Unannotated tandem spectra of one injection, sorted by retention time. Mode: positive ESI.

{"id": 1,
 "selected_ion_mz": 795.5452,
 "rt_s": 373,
 "mass": [125.0925, 147.1168, 172.1161, 201.1349, 217.1666, 249.0980, 305.1396, 383.1891, 415.2338, 451.2908, 459.2641, 463.2291, 465.2860, 513.3711, 523.2899, 524.6368, 533.3842, 607.3599, 758.7004, 791.4288, 793.4850, 795.5441],
 "abundance": [1, 1, 1, 1, 1, 1, 1, 1, 1, 1, 1, 1, 1, 1, 1, 1, 1, 1, 1, 1, 1, 100]}

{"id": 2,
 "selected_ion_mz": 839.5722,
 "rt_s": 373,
 "mass": [109.0997, 124.0937, 143.0834, 183.0988, 184.0754, 195.1343, 203.0826, 223.1379, 227.1299, 265.2135, 297.1243, 327.1446, 351.2187, 413.1889, 509.3107, 513.2896, 531.3853, 567.3033, 836.4976, 837.5060, 837.5490, 839.5718],
 "abundance": [1, 2, 1, 2, 3, 2, 1, 1, 2, 1, 1, 2, 2, 2, 1, 1, 2, 1, 3, 3, 3, 100]}

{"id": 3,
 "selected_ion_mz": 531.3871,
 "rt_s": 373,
 "mass": [91.0562, 151.1134, 151.1329, 175.1073, 215.0561, 249.1512, 256.1721, 261.1086, 267.1686, 285.1518, 321.1839, 337.2228, 363.2043, 387.2450, 401.9664, 415.2774, 474.2822, 485.3452, 497.3188, 497.8192, 529.3582, 531.3840],
 "abundance": [3, 2, 3, 2, 2, 7, 2, 2, 2, 3, 3, 2, 3, 3, 2, 4, 3, 3, 3, 2, 6, 100]}

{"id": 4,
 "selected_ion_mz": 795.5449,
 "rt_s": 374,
 "mass": [119.0826, 125.1005, 143.0917, 173.1325, 184.0736, 193.1065, 251.1623, 345.2089, 349.2875, 437.2027, 454.3347, 474.3172, 504.2908, 523.2490, 552.4366, 683.4352, 733.3444, 759.9643, 791.5062, 793.4660, 793.5071, 795.5438],
 "abundance": [1, 1, 1, 1, 1, 1, 1, 1, 1, 1, 1, 1, 1, 1, 1, 1, 1, 1, 1, 1, 2, 100]}

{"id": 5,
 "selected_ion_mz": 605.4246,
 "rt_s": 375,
 "mass": [105.0731, 164.0734, 173.0958, 173.1223, 183.8719, 215.1788, 235.1388, 289.2011, 294.2422, 319.2130, 376.1321, 437.2360, 469.2272, 487.3127, 491.2905, 505.3387, 544.3392, 567.3244, 585.3616, 602.9795, 603.3762, 605.4222],
 "abundance": [5, 5, 7, 5, 5, 5, 5, 6, 5, 5, 5, 6, 5, 5, 6, 5, 6, 5, 6, 6, 15, 100]}

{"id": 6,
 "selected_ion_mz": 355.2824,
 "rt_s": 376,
 "mass": [95.0922, 107.0888, 119.1058, 120.0821, 147.1193, 158.0726, 159.1243, 165.1270, 167.0746, 171.1420, 175.0793, 183.0343, 195.1206, 212.8256, 226.0943, 261.2253, 262.2483, 295.1878, 297.2960, 311.2767, 353.2789, 355.2821],
 "abundance": [9, 12, 8, 7, 11, 10, 12, 10, 9, 11, 9, 9, 7, 11, 9, 8, 8, 9, 10, 7, 9, 100]}

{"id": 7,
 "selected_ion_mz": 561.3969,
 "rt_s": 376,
 "mass": [109.1040, 124.1182, 167.1106, 193.1214, 229.1141, 243.1227, 249.1048, 269.1815, 291.1941, 293.6865, 329.2087, 345.1895, 347.6840, 405.2224, 419.2243, 459.2389, 501.3149, 541.3693, 547.3439, 547.3922, 559.3651, 561.3977],
 "abundance": [14, 7, 7, 9, 12, 7, 8, 7, 8, 9, 9, 8, 8, 12, 11, 9, 8, 11, 16, 11, 14, 100]}

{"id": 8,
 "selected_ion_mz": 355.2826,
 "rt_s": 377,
 "mass": [97.0606, 103.0487, 109.9675, 111.0608, 139.0732, 149.9960, 150.9912, 153.0235, 155.1090, 194.1218, 199.0059, 209.1257, 217.8734, 218.0260, 218.9048, 254.1584, 258.0373, 296.2818, 307.3005, 312.7094, 317.9954, 355.2834],
 "abundance": [7, 7, 7, 8, 7, 6, 6, 7, 8, 6, 8, 6, 6, 5, 8, 7, 6, 5, 7, 7, 6, 100]}

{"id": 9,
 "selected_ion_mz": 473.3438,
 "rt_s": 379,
 "mass": [107.0861, 119.0882, 123.1187, 127.0750, 149.0999, 149.1252, 151.1523, 171.1182, 174.9868, 186.0349, 209.7787, 256.2736, 261.2184, 316.1185, 317.2933, 319.1804, 341.1958, 393.3103, 457.2757, 471.3244, 471.3576, 473.3437],
 "abundance": [12, 7, 7, 7, 8, 7, 7, 7, 8, 7, 6, 7, 7, 6, 6, 6, 7, 7, 7, 8, 7, 100]}

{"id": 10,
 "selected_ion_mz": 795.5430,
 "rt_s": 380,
 "mass": [109.1017, 121.1038, 125.0976, 145.0953, 185.0896, 193.1199, 217.1604, 220.1389, 259.1144, 307.1538, 315.1752, 341.2677, 341.3186, 353.2221, 371.1578, 407.2975, 653.4069, 773.4763, 792.5370, 793.4785, 793.5219, 795.5439],
 "abundance": [2, 1, 1, 2, 1, 2, 1, 1, 1, 1, 1, 3, 1, 1, 2, 2, 2, 2, 2, 3, 5, 100]}

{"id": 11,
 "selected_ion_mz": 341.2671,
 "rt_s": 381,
 "mass": [74.9003, 97.1115, 105.0322, 142.0837, 142.1288, 148.0564, 149.0889, 153.0283, 160.1793, 163.0694, 165.1549, 175.1553, 185.0248, 210.0871, 248.1772, 257.1945, 277.2494, 282.1244, 297.3024, 322.2786, 331.3187, 341.2680],
 "abundance": [10, 9, 20, 7, 8, 10, 11, 11, 10, 19, 6, 10, 8, 8, 11, 8, 9, 8, 9, 13, 9, 100]}

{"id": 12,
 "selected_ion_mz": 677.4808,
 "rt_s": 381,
 "mass": [111.0817, 124.9987, 171.1091, 184.0717, 207.1390, 211.0900, 233.0897, 263.1181, 325.2028, 326.2074, 361.2102, 365.1415, 379.2185, 409.2498, 447.2963, 447.3383, 470.3292, 493.3351, 624.9371, 674.4177, 675.4025, 677.4807],
 "abundance": [2, 2, 3, 18, 2, 2, 3, 2, 6, 3, 2, 2, 3, 2, 3, 2, 2, 4, 2, 2, 2, 100]}

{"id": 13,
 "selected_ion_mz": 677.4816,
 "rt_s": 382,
 "mass": [124.9991, 125.0981, 145.1002, 163.0256, 184.0720, 191.1440, 223.1082, 317.1857, 325.1975, 345.1781, 375.2482, 376.2450, 377.2521, 409.1729, 491.3167, 493.3386, 547.3401, 563.3636, 674.4843, 675.4111, 675.4485, 677.4833],
 "abundance": [3, 1, 2, 1, 6, 2, 2, 2, 5, 3, 2, 4, 3, 6, 2, 3, 1, 2, 1, 4, 2, 100]}

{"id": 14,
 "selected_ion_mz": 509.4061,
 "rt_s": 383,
 "mass": [60.0279, 95.0863, 107.0853, 123.0438, 157.1139, 159.1224, 165.1447, 172.0456, 178.1149, 179.0109, 179.0638, 179.0931, 183.2118, 185.1304, 199.1040, 199.1497, 233.2220, 336.8614, 385.1824, 481.3233, 504.8065, 506.3546],
 "abundance": [53, 62, 67, 52, 51, 53, 64, 57, 51, 53, 54, 54, 48, 48, 54, 52, 55, 65, 62, 60, 56, 100]}

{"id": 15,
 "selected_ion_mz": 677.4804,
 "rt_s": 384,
 "mass": [159.1141, 177.0949, 184.0723, 325.1953, 367.2058, 376.2400, 379.2523, 393.1530, 409.1763, 409.2160, 471.1166, 489.3138, 493.3267, 521.3247, 559.3377, 621.2404, 651.3824, 663.4107, 674.8933, 675.4210, 675.5115, 677.4797],
 "abundance": [2, 2, 4, 4, 2, 4, 2, 2, 4, 2, 2, 3, 2, 2, 2, 2, 2, 2, 2, 2, 2, 100]}

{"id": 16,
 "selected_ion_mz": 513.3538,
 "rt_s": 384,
 "mass": [107.0862, 109.0976, 121.1041, 145.0998, 149.1059, 170.1080, 199.0451, 221.1174, 281.1834, 289.1781, 335.2174, 341.1814, 353.1925, 395.2538, 397.2709, 399.2855, 441.2971, 490.9771, 511.3088, 511.3403, 511.8229, 513.3531],
 "abundance": [11, 14, 10, 13, 10, 10, 10, 18, 10, 20, 10, 10, 11, 10, 17, 16, 13, 11, 19, 16, 11, 100]}

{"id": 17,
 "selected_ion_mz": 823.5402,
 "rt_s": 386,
 "mass": [125.0969, 184.0721, 195.0621, 217.1432, 302.1702, 319.1889, 341.3020, 351.2126, 355.2811, 417.9611, 477.3182, 483.3542, 483.3965, 501.3857, 596.3495, 667.4305, 671.4125, 702.9352, 819.5693, 821.4886, 821.5383, 823.5438],
 "abundance": [10, 21, 11, 12, 10, 11, 11, 10, 39, 10, 11, 11, 10, 11, 12, 10, 11, 14, 13, 16, 32, 100]}

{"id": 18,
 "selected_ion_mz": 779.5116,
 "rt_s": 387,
 "mass": [107.0868, 108.0245, 145.0987, 163.1157, 171.0993, 189.1589, 227.1259, 232.0316, 237.1112, 261.1429, 271.1714, 289.1852, 291.1562, 429.2191, 464.2933, 487.2614, 500.9629, 708.4870, 775.4838, 776.5001, 777.4899, 779.5148],
 "abundance": [4, 4, 6, 6, 6, 4, 6, 4, 6, 4, 6, 5, 4, 5, 4, 5, 4, 4, 7, 5, 8, 100]}

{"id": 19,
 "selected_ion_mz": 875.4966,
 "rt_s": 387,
 "mass": [136.0555, 171.1451, 184.0758, 228.1228, 261.1866, 272.1743, 307.1436, 314.8263, 321.2338, 417.3313, 534.3138, 591.2263, 592.2899, 613.3551, 696.6496, 738.0739, 796.5494, 809.4211, 872.4234, 873.5064, 873.5972, 875.5067],
 "abundance": [24, 20, 26, 21, 21, 20, 22, 21, 20, 20, 21, 23, 20, 23, 20, 21, 31, 21, 21, 27, 22, 100]}

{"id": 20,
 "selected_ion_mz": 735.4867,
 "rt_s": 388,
 "mass": [110.1114, 171.0938, 171.1261, 177.1214, 191.0862, 243.1224, 268.1217, 281.0934, 294.7025, 347.1488, 360.2226, 395.2295, 401.2751, 405.2477, 427.3219, 463.2697, 507.2667, 513.2926, 595.3439, 731.4655, 733.4655, 735.4847],
 "abundance": [3, 5, 3, 3, 3, 3, 3, 3, 4, 3, 4, 3, 3, 5, 3, 4, 4, 3, 3, 4, 9, 100]}

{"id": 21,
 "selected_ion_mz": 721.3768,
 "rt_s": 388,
 "mass": [109.1018, 142.9380, 149.0986, 205.1450, 227.1332, 239.0943, 243.1170, 265.1046, 323.2325, 331.1849, 371.2156, 399.2957, 557.3878, 585.3321, 601.4263, 602.4307, 603.4384, 667.3755, 717.4406, 718.4711, 719.4501, 721.3768],
 "abundance": [3, 4, 5, 3, 3, 4, 3, 5, 3, 3, 3, 3, 3, 3, 16, 5, 5, 3, 3, 3, 8, 100]}

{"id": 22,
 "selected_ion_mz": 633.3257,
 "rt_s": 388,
 "mass": [109.1000, 133.8770, 142.9366, 151.0360, 198.1288, 221.0753, 239.0825, 266.1133, 287.1396, 309.1121, 317.1695, 319.1888, 335.1785, 345.2398, 469.3453, 488.3019, 513.3734, 529.3290, 630.2303, 631.3609, 631.4158, 633.3243],
 "abundance": [6, 6, 8, 9, 7, 6, 9, 7, 9, 6, 11, 6, 8, 9, 7, 7, 21, 6, 9, 11, 19, 100]}

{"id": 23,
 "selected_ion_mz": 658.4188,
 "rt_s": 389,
 "mass": [137.1323, 144.0745, 167.1083, 177.1161, 189.1260, 221.1315, 309.1659, 313.2661, 317.1859, 345.2104, 436.3319, 439.3252, 471.3419, 559.3275, 575.4115, 600.2648, 655.3781, 655.4224, 656.0803, 656.4135, 656.7371, 658.4162],
 "abundance": [11, 10, 24, 11, 14, 11, 11, 12, 11, 12, 10, 11, 13, 11, 16, 13, 18, 24, 17, 20, 17, 100]}

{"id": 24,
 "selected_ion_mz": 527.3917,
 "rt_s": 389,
 "mass": [109.0830, 121.0644, 121.1038, 149.0572, 151.0765, 170.0586, 173.1243, 175.1516, 177.1189, 203.1787, 297.1834, 331.1991, 339.1916, 376.3088, 385.7949, 387.2497, 419.9100, 464.9999, 471.4236, 488.5915, 525.3077, 527.3910],
 "abundance": [1, 1, 1, 1, 1, 1, 1, 1, 1, 1, 2, 1, 1, 1, 1, 1, 1, 1, 1, 1, 1, 100]}

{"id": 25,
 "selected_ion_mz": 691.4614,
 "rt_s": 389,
 "mass": [139.0730, 145.1025, 149.1022, 153.1005, 153.1254, 209.1238, 227.1272, 237.1741, 261.1895, 293.2260, 361.2087, 379.2074, 453.1266, 463.2489, 530.0543, 531.3631, 550.3018, 671.1181, 688.4330, 689.3500, 689.4349, 691.4572],
 "abundance": [4, 5, 4, 3, 3, 4, 4, 3, 3, 3, 5, 5, 3, 8, 3, 5, 4, 3, 4, 4, 11, 100]}

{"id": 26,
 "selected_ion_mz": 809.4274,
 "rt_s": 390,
 "mass": [107.0881, 109.0999, 117.0658, 117.0830, 125.0019, 151.1141, 152.0729, 184.0739, 185.0782, 199.1094, 248.7474, 269.1448, 325.2014, 331.1556, 443.8542, 453.3340, 499.2591, 525.2877, 689.4661, 806.4730, 807.4979, 809.4302],
 "abundance": [13, 14, 7, 8, 15, 10, 10, 100, 19, 7, 9, 7, 7, 7, 7, 8, 9, 7, 15, 7, 10, 59]}

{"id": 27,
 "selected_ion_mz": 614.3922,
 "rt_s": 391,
 "mass": [78.0193, 147.0778, 167.1093, 188.1042, 213.1661, 255.2343, 305.1753, 311.2920, 311.6721, 377.2422, 388.2413, 417.3463, 432.3544, 437.3457, 611.3212, 611.3715, 611.4417, 612.3560, 612.3914, 612.4346, 612.7183, 614.3917],
 "abundance": [4, 4, 5, 6, 4, 4, 5, 6, 4, 7, 4, 5, 4, 8, 5, 6, 4, 11, 5, 5, 5, 100]}

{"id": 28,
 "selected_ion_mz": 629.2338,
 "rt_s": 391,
 "mass": [107.0838, 121.1014, 159.1139, 180.0779, 185.1326, 229.1606, 241.1924, 261.1088, 277.1913, 317.1769, 333.1693, 409.1180, 410.1285, 417.2616, 507.1917, 592.8795, 593.3802, 626.3652, 626.4009, 627.3683, 627.4182, 629.2332],
 "abundance": [12, 14, 14, 10, 12, 10, 11, 67, 13, 23, 11, 16, 12, 12, 12, 14, 11, 10, 11, 11, 34, 100]}

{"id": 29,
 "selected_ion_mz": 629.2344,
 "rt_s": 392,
 "mass": [223.1447, 226.1654, 237.2240, 261.1076, 262.1117, 267.1561, 315.1625, 317.1724, 319.1943, 333.1688, 388.2469, 409.1241, 410.1337, 471.3066, 473.2728, 507.2029, 508.2020, 592.8708, 626.7197, 627.0524, 627.4127, 629.2368],
 "abundance": [7, 8, 7, 53, 9, 8, 7, 12, 9, 7, 8, 35, 16, 7, 7, 22, 8, 8, 15, 16, 22, 100]}

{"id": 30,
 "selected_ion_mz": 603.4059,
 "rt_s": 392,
 "mass": [105.0340, 119.1054, 149.1251, 161.0535, 161.1343, 163.0761, 201.1599, 220.1151, 255.1810, 264.0862, 275.2067, 296.1614, 307.1887, 317.2045, 375.1942, 403.2433, 440.9848, 447.2536, 570.3680, 570.8655, 601.3986, 603.4059],
 "abundance": [4, 3, 3, 3, 3, 5, 4, 3, 3, 3, 4, 4, 3, 4, 8, 4, 3, 5, 10, 5, 7, 100]}

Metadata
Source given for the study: Homo sapiens
MS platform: maXis
Study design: Swab samples were collected from a laptop surface and analysed by LC-MS/MS to profile surface chemistry.
Preparation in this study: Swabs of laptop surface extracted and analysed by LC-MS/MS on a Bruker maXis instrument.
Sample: material: laptop surface swab; setting: laptop surface
Dataset: laptop v3
Keywords: Laptop
MassIVE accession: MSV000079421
